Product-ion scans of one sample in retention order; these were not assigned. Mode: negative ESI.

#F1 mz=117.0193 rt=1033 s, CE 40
mass/charge  INTENSITY
99.9258  100

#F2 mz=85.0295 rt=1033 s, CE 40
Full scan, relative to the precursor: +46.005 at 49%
mass/charge  INTENSITY
78.7674  53
85.0295  100

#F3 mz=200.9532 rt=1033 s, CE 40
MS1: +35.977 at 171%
mass/charge  INTENSITY
78.9590  11
89.9251  7
94.9927  6
130.9255  6
143.8781  6
156.9461  98
200.9534  100

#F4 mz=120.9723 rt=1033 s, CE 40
mass/charge  INTENSITY
93.0346  78
94.9930  100
120.9724  36

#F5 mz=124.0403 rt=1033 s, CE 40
mass/charge  INTENSITY
59.4931  37
68.0899  35
68.8768  32
74.9649  36
99.5232  38
124.0405  100

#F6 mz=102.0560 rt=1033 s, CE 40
mass/charge  INTENSITY
53.7876  86
66.3974  77
73.0293  86
75.5171  77
76.7243  73
77.4833  71
89.8888  80
102.0562  100

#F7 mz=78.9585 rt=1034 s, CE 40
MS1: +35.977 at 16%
mass/charge  INTENSITY
78.9188  1
78.9590  100

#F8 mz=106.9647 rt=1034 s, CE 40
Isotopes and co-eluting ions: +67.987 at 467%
mass/charge  INTENSITY
65.0811  24
76.9796  40
78.9590  100

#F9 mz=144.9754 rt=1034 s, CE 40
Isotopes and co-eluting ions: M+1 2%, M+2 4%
mass/charge  INTENSITY
65.4976  87
79.3447  90
80.7721  86
91.3201  90
102.5199  100

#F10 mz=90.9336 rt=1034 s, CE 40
mass/charge  INTENSITY
59.9672  6
74.9908  100
90.9336  37

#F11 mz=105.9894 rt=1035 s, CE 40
mass/charge  INTENSITY
55.8836  42
59.9966  100
76.3597  49
102.3919  41

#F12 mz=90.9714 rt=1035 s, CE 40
mass/charge  INTENSITY
59.9671  6
74.9908  100

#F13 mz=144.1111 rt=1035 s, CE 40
mass/charge  INTENSITY
52.9839  100
54.0659  100
57.9607  94

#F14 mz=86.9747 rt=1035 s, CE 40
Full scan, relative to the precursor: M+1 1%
mass/charge  INTENSITY
78.9590  100

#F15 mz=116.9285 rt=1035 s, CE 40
mass/charge  INTENSITY
100.9260  100
103.9516  6
106.6164  8
106.7712  7

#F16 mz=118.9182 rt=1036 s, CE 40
mass/charge  INTENSITY
61.9908  7
101.9239  28
102.9231  12
118.9179  100

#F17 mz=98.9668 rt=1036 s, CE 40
mass/charge  INTENSITY
51.2203  98
78.6017  92
92.4950  100

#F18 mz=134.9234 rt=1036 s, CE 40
mass/charge  INTENSITY
56.8981  67
107.0502  100

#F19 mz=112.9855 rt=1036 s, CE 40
mass/charge  INTENSITY
62.1683  24
68.9957  100
75.3600  26
81.3961  23
89.1668  28
94.0309  25

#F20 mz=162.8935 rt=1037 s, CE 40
mass/charge  INTENSITY
56.9956  18
60.9927  3
70.0559  3
116.9208  7
122.9678  13
133.0666  3
145.8904  6
162.8935  100

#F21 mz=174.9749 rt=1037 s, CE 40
mass/charge  INTENSITY
78.9590  44
156.9462  100

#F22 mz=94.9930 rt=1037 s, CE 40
mass/charge  INTENSITY
76.9700  100
78.9590  18
94.9931  20

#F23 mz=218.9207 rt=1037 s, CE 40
mass/charge  INTENSITY
76.9795  7
78.9590  100
203.1442  4

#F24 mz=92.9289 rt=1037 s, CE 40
mass/charge  INTENSITY
65.0396  72
73.0114  20
74.9907  32
76.9874  18
92.9290  100

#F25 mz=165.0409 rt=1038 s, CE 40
mass/charge  INTENSITY
74.9906  9
111.9870  6
121.0295  61
147.8929  9
149.0097  100
165.0410  19

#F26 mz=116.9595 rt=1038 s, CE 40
mass/charge  INTENSITY
99.9258  100

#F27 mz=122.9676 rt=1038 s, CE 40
mass/charge  INTENSITY
61.1615  62
78.9593  100
82.1018  61

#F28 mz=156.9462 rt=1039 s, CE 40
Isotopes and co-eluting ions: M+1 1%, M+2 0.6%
mass/charge  INTENSITY
78.9590  100
156.9462  81

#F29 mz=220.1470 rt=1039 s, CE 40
mass/charge  INTENSITY
55.0362  1
55.0444  1
78.9590  1
124.8776  1
142.9810  1
148.0527  7
205.1238  27
220.1475  100

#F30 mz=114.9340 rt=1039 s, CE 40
mass/charge  INTENSITY
52.8161  4
61.4924  4
68.5148  4
97.9314  36
105.2414  4
114.9341  100

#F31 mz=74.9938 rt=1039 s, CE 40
mass/charge  INTENSITY
52.3721  5
55.0403  6
56.8227  5
59.9672  53
63.2816  5
74.9900  30
74.9945  100

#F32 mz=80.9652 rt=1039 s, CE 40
mass/charge  INTENSITY
78.9590  30
80.9653  100

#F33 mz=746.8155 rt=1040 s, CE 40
mass/charge  INTENSITY
76.0527  12
151.1011  14
156.9464  74
174.9569  100
394.8814  39

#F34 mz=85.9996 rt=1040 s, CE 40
mass/charge  INTENSITY
55.0206  15
66.4487  13
85.9999  100

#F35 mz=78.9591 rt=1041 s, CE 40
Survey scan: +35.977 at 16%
mass/charge  INTENSITY
78.9188  1
78.9590  100

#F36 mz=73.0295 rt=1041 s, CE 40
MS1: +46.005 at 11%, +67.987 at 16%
mass/charge  INTENSITY
61.2308  4
73.0295  100

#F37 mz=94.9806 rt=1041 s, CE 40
mass/charge  INTENSITY
77.9696  100
84.5007  4

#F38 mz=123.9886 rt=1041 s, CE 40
mass/charge  INTENSITY
52.5063  100

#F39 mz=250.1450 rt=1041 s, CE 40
mass/charge  INTENSITY
78.9590  24
178.0510  6
214.9259  4
216.8283  3
216.8494  15
217.8488  4
218.1191  6
231.8742  18
232.8726  6
250.1453  100

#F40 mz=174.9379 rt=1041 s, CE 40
mass/charge  INTENSITY
78.9590  42
156.9462  100

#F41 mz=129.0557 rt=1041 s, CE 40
mass/charge  INTENSITY
50.2400  73
60.6769  71
118.3278  100

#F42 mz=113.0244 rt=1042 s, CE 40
mass/charge  INTENSITY
52.4554  30
68.9958  100
72.4706  25
106.4160  27

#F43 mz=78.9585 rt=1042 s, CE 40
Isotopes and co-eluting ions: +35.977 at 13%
mass/charge  INTENSITY
78.9189  1
78.9591  100

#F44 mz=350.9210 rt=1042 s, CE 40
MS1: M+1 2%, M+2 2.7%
mass/charge  INTENSITY
78.9590  22
156.9462  77
174.9568  100

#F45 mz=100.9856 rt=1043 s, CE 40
mass/charge  INTENSITY
50.6415  20
56.9956  100
58.6514  17
60.9928  31
61.7431  22
77.1378  20

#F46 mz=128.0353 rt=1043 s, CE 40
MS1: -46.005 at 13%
mass/charge  INTENSITY
56.4825  65
65.9597  72
77.4386  66
101.4462  73
110.8851  73
128.0356  100

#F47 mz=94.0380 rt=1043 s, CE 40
mass/charge  INTENSITY
59.1181  3
61.1192  3
66.0347  5
76.9700  12
94.0379  100

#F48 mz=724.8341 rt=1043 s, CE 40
mass/charge  INTENSITY
156.9469  71
174.9565  100
237.1777  14
372.8990  42

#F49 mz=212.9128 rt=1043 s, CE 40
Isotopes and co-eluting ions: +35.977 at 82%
mass/charge  INTENSITY
78.9590  100
94.9902  3
212.9127  23

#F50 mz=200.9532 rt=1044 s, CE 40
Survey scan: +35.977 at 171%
mass/charge  INTENSITY
78.9590  15
94.9927  5
130.9262  7
156.9461  83
200.9532  100

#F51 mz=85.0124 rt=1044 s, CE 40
mass/charge  INTENSITY
78.2148  97
80.8080  100

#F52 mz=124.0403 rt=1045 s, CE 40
mass/charge  INTENSITY
50.3242  41
53.3376  45
54.9981  40
66.2831  36
73.8594  38
116.1232  37
124.0400  100

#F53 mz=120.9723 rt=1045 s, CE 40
mass/charge  INTENSITY
91.0783  14
93.0344  62
94.9929  100
113.0268  14
120.9726  28

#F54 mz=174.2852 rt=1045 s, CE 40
mass/charge  INTENSITY
78.9590  40
156.9461  100

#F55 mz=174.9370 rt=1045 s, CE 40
mass/charge  INTENSITY
78.9590  44
156.9462  100

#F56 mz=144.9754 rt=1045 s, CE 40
mass/charge  INTENSITY
58.7388  85
61.2647  71
65.4343  68
86.5237  85
87.9485  78
115.5507  100

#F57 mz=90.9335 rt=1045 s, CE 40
mass/charge  INTENSITY
59.9671  7
74.9907  100
90.9335  41

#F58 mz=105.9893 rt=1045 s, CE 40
mass/charge  INTENSITY
54.4534  34
55.4805  42
57.3683  32
57.9569  36
59.9962  100
65.9141  50
66.4161  34
73.5623  44
91.7121  36

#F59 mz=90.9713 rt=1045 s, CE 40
mass/charge  INTENSITY
59.9671  6
74.9908  100

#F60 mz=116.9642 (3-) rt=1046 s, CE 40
mass/charge  INTENSITY
99.9258  100

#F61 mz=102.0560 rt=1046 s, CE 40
mass/charge  INTENSITY
102.0560  100
102.0638  70

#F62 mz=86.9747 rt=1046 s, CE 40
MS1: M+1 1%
mass/charge  INTENSITY
78.9591  100

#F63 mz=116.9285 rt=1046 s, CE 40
mass/charge  INTENSITY
100.9259  100
110.4461  7
115.2375  6

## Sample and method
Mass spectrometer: Thermo Q Exactive HF-X Orbitrap
Run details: method: negative ion data-dependent MS/MS; run type: pooled QC; chromatography: HILIC; SeQuant ZIC- pHILIC (150 x 2.1mm,5um); material: Blood (serum)
Project: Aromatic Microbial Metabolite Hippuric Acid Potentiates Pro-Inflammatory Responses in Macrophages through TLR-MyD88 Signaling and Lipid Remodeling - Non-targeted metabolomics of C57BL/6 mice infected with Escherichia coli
